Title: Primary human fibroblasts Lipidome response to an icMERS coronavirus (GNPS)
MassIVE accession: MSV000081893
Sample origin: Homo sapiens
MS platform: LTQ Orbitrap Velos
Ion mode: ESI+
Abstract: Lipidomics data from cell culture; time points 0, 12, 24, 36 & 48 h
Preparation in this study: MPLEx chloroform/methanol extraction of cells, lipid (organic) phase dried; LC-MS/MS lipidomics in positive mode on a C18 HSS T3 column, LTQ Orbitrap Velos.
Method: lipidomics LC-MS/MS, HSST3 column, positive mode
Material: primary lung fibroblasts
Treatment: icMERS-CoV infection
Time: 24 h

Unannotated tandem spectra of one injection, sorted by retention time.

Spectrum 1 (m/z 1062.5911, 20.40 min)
269.2933(14)
493.4034(17)
548.3896(14)
583.3831(17)
629.4111(10)
676.3845(21)
736.4279(11)
845.6444(13)
877.7502(13)
897.5914(10)
904.9779(19)
917.7056(11)
918.7690(20)
944.2208(11)
959.3695(11)
986.4434(11)
992.4182(17)
999.7645(14)
1000.8444(12)
1002.7014(14)
1005.9833(15)
1018.3140(18)
1027.8584(12)
1030.8563(30)
1031.8201(13)
1044.7294(47)
1045.7777(100)
1046.5181(13)

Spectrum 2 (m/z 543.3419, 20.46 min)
309.2843(8)
311.1046(10)
313.1475(8)
327.1765(7)
337.2823(7)
341.2794(7)
385.3011(7)
399.3259(8)
421.4077(7)
441.4052(9)
449.3017(8)
467.3473(18)
469.3618(19)
482.7064(8)
483.4108(20)
485.3355(36)
486.2832(8)
496.4398(9)
499.3979(7)
506.7547(7)
507.4518(17)
508.5130(7)
511.3654(7)
525.2858(100)
526.4025(37)
531.8511(10)
534.8651(20)
535.5470(13)

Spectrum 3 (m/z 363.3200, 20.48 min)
99.0868(4)
109.1148(4)
123.0672(5)
137.0984(4)
148.9822(5)
151.1535(5)
177.1554(5)
191.1414(4)
193.2129(5)
195.1404(7)
205.2555(6)
219.1949(4)
221.2428(6)
235.2552(7)
247.0710(15)
249.2399(3)
251.1434(3)
261.1500(4)
265.2405(4)
277.2437(6)
279.2694(3)
303.1930(9)
305.3058(7)
307.1065(32)
319.3479(5)
327.2544(8)
345.3074(100)
346.3810(4)

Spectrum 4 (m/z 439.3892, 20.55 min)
123.0450(4)
193.1214(3)
253.1783(7)
255.1617(5)
261.3290(4)
269.3246(3)
289.1970(4)
293.2583(3)
297.1644(4)
299.2767(5)
309.3303(7)
317.2726(14)
337.2357(3)
339.3428(4)
351.3756(16)
363.2702(5)
365.2294(8)
379.3134(26)
380.2019(5)
381.2982(13)
383.1897(21)
393.3682(9)
395.3747(7)
403.3744(14)
407.3795(5)
409.3307(4)
421.3163(100)
422.3362(23)

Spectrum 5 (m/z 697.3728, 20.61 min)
103.0390(23)
106.9015(4)
124.8485(3)
124.9086(3)
128.8902(3)
133.0862(7)
160.9194(3)
184.0741(9)
255.2320(45)
256.2359(22)
269.2478(13)
270.2511(6)
283.1085(4)
321.9167(4)
369.1824(37)
377.0931(6)
433.1524(9)
558.9448(4)
583.2589(21)
599.4843(5)
611.3259(77)
621.3154(7)
639.3215(100)
641.3348(4)
697.3633(30)

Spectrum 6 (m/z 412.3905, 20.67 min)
148.9987(3)
197.1491(3)
225.1222(3)
269.1157(14)
282.3071(4)
284.2579(4)
299.2901(5)
301.2639(3)
305.7242(5)
309.2051(3)
310.2345(4)
314.2093(4)
325.0271(7)
328.1634(3)
336.3758(4)
349.3358(19)
352.2701(17)
353.2749(9)
356.2017(4)
364.3571(4)
365.4095(13)
366.4288(8)
370.2475(5)
376.3253(7)
377.3456(17)
383.3218(3)
394.3447(68)
395.3013(100)

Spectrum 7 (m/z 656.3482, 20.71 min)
199.2017(7)
215.1479(5)
371.3024(6)
463.2800(20)
484.3042(5)
515.5470(9)
524.5769(9)
540.0494(5)
541.4056(6)
544.4130(6)
570.5431(6)
571.5010(8)
580.4003(5)
581.4647(21)
582.4380(5)
587.5353(8)
596.5468(9)
598.5558(15)
600.4525(38)
605.6687(7)
607.4922(15)
611.8380(5)
621.5875(8)
624.2490(8)
624.9056(6)
638.4696(39)
639.4800(100)
647.9830(5)

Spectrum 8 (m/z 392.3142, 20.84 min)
148.9559(3)
150.0502(3)
164.0636(2)
178.1720(2)
192.1295(4)
207.0973(2)
220.1413(10)
221.1430(21)
222.1792(9)
233.1189(3)
236.1504(3)
238.2181(6)
249.1452(3)
250.1540(37)
261.1550(5)
262.1651(50)
264.1831(7)
276.1820(7)
278.1690(2)
279.1316(4)
280.1082(6)
290.1803(4)
308.2245(3)
332.2940(3)
337.0143(4)
347.3286(10)
374.3138(100)
375.2481(14)

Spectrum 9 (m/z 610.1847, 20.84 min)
149.0451(16)
167.0557(5)
221.0846(25)
225.0431(3)
239.0952(16)
266.9995(3)
281.0515(12)
285.0101(28)
299.0623(22)
326.9659(1)
344.9768(4)
355.0706(100)
373.0823(2)
400.9855(10)
415.0372(10)
418.9962(7)
489.0568(2)
526.3650(6)

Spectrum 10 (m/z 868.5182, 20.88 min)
202.1362(9)
216.1082(34)
298.2730(31)
324.2003(14)
371.2753(100)
372.0172(4)
397.4226(4)
416.3640(7)
453.3606(96)
459.4148(3)
499.3728(64)
571.4688(14)
581.5016(37)
614.6080(5)
654.5485(96)
683.7867(6)
693.6412(5)
699.5365(11)
717.8737(3)
736.6254(13)
738.1913(4)
781.6990(7)
783.6517(4)
812.6890(3)
819.7216(3)
821.6837(29)
850.8290(7)
851.6652(7)

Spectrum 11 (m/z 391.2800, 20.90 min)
109.1268(2)
113.0371(18)
149.0046(46)
151.1524(1)
163.1869(1)
167.0131(17)
173.1149(1)
251.1662(2)
261.0618(12)
269.2232(2)
275.2688(1)
279.1318(100)
279.8196(2)
289.2738(2)
303.3518(2)
307.2742(2)
331.2232(3)
333.2762(4)
335.2108(4)
345.3341(4)
347.3543(2)
349.2825(2)
355.3697(5)
359.4003(3)
363.3474(2)
372.3580(2)
373.3252(43)
374.1059(4)

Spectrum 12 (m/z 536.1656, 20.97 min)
116.1072(6)
123.1168(1)
147.0659(2)
149.0451(49)
167.0556(15)
221.0845(11)
223.0638(10)
225.0434(3)
239.0953(6)
281.0516(57)
283.0300(1)
297.0838(2)
299.0622(100)
326.9657(4)
341.0184(6)
344.9769(21)
355.0699(3)
359.0292(16)
415.0371(46)
503.1069(3)

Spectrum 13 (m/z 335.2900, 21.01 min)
95.1141(5)
109.1420(8)
135.1240(3)
137.1638(5)
149.1350(5)
161.1995(3)
177.2033(2)
179.1255(6)
191.1477(4)
193.1242(9)
195.1575(3)
205.2087(4)
209.1589(5)
215.2732(2)
219.1920(4)
221.1872(7)
223.2031(6)
233.2480(3)
235.1194(6)
247.2311(4)
265.2365(8)
275.3399(5)
279.3184(8)
291.3338(2)
299.3068(15)
301.3734(3)
317.3257(100)
318.3479(10)

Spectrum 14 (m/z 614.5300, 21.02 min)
133.0863(1)
140.1094(1)
140.1436(41)
321.2759(1)
348.2880(1)
363.2745(3)
389.2904(2)
460.4127(16)
475.3996(14)
501.4157(9)
502.4108(16)
542.4911(2)
599.5128(1)
614.5359(100)

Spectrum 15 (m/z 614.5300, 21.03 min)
140.0788(3)
357.0783(1)
363.3710(3)
389.3748(1)
415.3074(2)
460.4703(11)
475.4387(27)
476.4584(5)
501.5071(9)
502.4685(100)
503.4370(16)
542.6394(2)
596.3973(1)
597.4948(4)
599.5557(3)

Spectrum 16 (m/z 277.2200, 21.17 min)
95.0614(3)
111.1156(6)
123.0790(5)
132.1191(4)
135.0136(11)
137.1074(10)
146.1258(15)
149.0809(14)
151.1372(8)
155.1829(4)
163.0439(4)
165.0519(13)
175.0835(13)
176.9608(7)
179.1172(5)
189.0557(10)
191.1602(5)
193.1047(9)
203.0735(100)
203.7599(6)
205.2047(6)
207.2169(5)
217.1194(3)
219.1896(5)
221.1862(10)
235.1789(11)
259.1923(84)
260.0470(4)

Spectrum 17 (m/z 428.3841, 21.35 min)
90.9678(5)
97.1041(5)
98.9843(100)
102.1341(5)
106.8979(6)
111.0443(11)
175.8717(6)
198.1237(5)
207.8297(5)
208.9531(35)
227.1722(5)
276.7523(5)
307.2359(5)
343.1343(9)
409.1117(4)

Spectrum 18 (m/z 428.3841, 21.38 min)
185.1922(7)
186.1413(3)
208.9180(10)
269.2180(16)
270.2575(15)
271.3150(2)
287.3123(5)
288.2487(6)
289.2959(3)
298.2575(3)
315.3365(4)
316.3426(12)
318.9527(100)
319.9244(4)
328.3367(4)
341.0781(58)
343.2490(3)
356.3985(4)
359.0229(3)
368.3151(5)
369.3949(5)
370.3358(4)
372.3761(2)
383.4632(6)
392.2681(7)
393.3582(8)
410.3486(36)
411.3079(48)

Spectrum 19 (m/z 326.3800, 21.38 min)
267.2686(1)
268.2998(1)
284.2955(1)
298.3109(46)
326.3782(100)

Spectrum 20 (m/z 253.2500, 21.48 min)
71.0674(2)
85.1029(4)
97.1219(9)
123.1600(15)
127.0953(3)
137.1303(11)
139.1496(2)
141.0894(4)
143.0948(2)
147.1865(2)
151.1364(16)
155.1809(5)
165.1347(10)
169.2213(4)
171.2147(2)
175.2043(3)
183.1880(4)
191.1475(2)
193.1918(8)
195.2322(7)
197.1558(22)
207.2120(10)
209.1831(4)
211.1675(7)
217.2628(10)
225.2853(5)
235.1898(100)
236.0511(3)

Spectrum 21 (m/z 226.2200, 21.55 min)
57.0368(2)
100.1048(42)
109.1369(2)
124.1274(4)
124.8593(1)
126.0023(4)
128.1449(1)
139.9727(3)
150.1677(24)
163.0883(3)
166.1644(46)
167.2125(100)
169.2053(4)
170.1821(2)
180.1386(4)
182.1714(3)
182.8758(2)
185.0919(4)
193.2093(6)
193.9261(3)
196.9898(2)
198.2528(4)
208.1896(78)
209.2336(32)

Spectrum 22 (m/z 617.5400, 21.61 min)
140.1712(2)
365.2944(3)
391.3696(2)
461.4903(2)
462.4755(7)
463.4961(4)
476.5153(7)
477.4980(16)
478.4916(18)
503.5027(22)
504.4934(71)
505.4803(96)
506.3799(2)
530.5906(2)
532.4077(13)
541.5610(2)
544.7328(2)
545.6922(3)
557.4792(4)
559.6416(2)
561.3221(2)
571.7005(2)
581.5162(100)
582.4284(3)
599.5135(13)
600.5887(6)
602.6486(2)
608.6675(7)

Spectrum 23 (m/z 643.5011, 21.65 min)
98.0966(1)
133.0861(1)
140.1070(1)
309.2792(4)
377.2542(4)
378.2609(1)
402.2619(1)
445.3164(25)
458.3243(1)
475.3144(4)
489.3792(10)
501.3791(3)
514.3868(1)
531.3766(49)
557.4416(12)
570.4470(1)
571.4562(1)
587.4395(1)
628.4752(1)
643.5018(100)

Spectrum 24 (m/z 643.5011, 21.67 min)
309.2648(2)
377.3095(2)
378.2988(4)
445.3521(14)
475.3506(4)
489.4447(4)
490.4387(1)
501.3969(4)
531.4082(100)
532.2208(2)
557.4674(16)
587.4215(2)
613.5180(2)
625.4465(1)
626.2891(1)
634.8453(2)
643.4918(5)

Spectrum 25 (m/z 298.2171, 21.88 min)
98.1236(8)
124.0080(2)
125.1515(3)
126.1202(1)
129.8972(1)
137.0760(3)
141.1734(1)
142.1353(2)
151.1999(1)
153.1274(1)
154.0981(2)
181.0016(2)
186.1926(3)
212.1245(1)
220.1112(2)
231.2433(1)
237.2261(3)
238.1806(8)
239.2080(4)
240.2246(8)
248.1951(1)
252.2888(3)
263.2621(3)
267.3328(6)
271.1471(2)
280.2588(100)

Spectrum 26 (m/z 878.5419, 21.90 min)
504.5331(17)
532.4825(16)
566.3763(24)
586.7242(19)
593.9948(16)
679.5026(34)
691.4987(20)
693.5647(27)
728.8551(15)
731.9823(14)
747.8948(18)
759.6554(15)
779.6539(14)
791.5674(82)
794.3405(21)
798.0315(15)
815.5975(18)
817.4205(24)
818.6688(25)
829.8301(15)
831.9092(21)
836.0458(14)
842.8318(17)
844.5670(17)
849.0176(40)
860.6848(63)
861.6250(100)
869.7097(16)

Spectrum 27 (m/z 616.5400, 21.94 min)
140.1411(3)
364.3593(2)
390.3683(1)
460.5040(3)
461.4916(8)
462.4521(3)
475.4829(6)
476.4773(24)
477.4868(13)
501.7771(2)
502.5164(24)
503.4965(100)
504.4780(42)
543.6769(1)
598.7712(2)
599.5389(1)
600.6196(3)
601.6082(2)

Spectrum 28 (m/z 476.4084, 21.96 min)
209.1600(4)
235.2889(4)
308.3708(2)
321.3296(8)
322.3118(1)
323.3192(1)
333.2157(3)
347.3087(3)
363.4148(4)
364.3467(100)
365.3453(16)
402.4314(2)
403.4197(3)
404.4603(1)
415.3184(2)
416.3806(1)
417.3912(2)
418.4441(2)
419.3813(3)
420.3000(8)
433.3411(5)
441.4336(5)
443.4347(1)
444.4821(3)
457.4274(2)
458.4023(16)
459.3603(27)
468.1053(2)

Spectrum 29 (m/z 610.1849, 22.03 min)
149.0450(19)
167.0555(6)
221.0843(27)
225.0424(3)
239.0949(18)
266.9992(4)
268.9783(1)
281.0514(13)
285.0098(34)
299.0620(23)
344.9768(6)
355.0702(100)
359.0298(1)
373.0804(2)
400.9848(12)
415.0370(9)
418.9955(8)
489.0560(2)
525.3824(1)

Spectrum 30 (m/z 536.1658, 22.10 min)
104.1072(4)
147.0658(3)
149.0451(52)
167.0556(16)
184.0736(11)
221.0845(10)
223.0638(10)
225.0431(5)
239.0952(7)
281.0516(55)
283.0297(1)
297.0836(1)
299.0622(100)
326.9659(5)
341.0182(7)
344.9768(26)
355.0707(3)
359.0292(16)
399.0055(1)
415.0371(34)
503.1060(1)
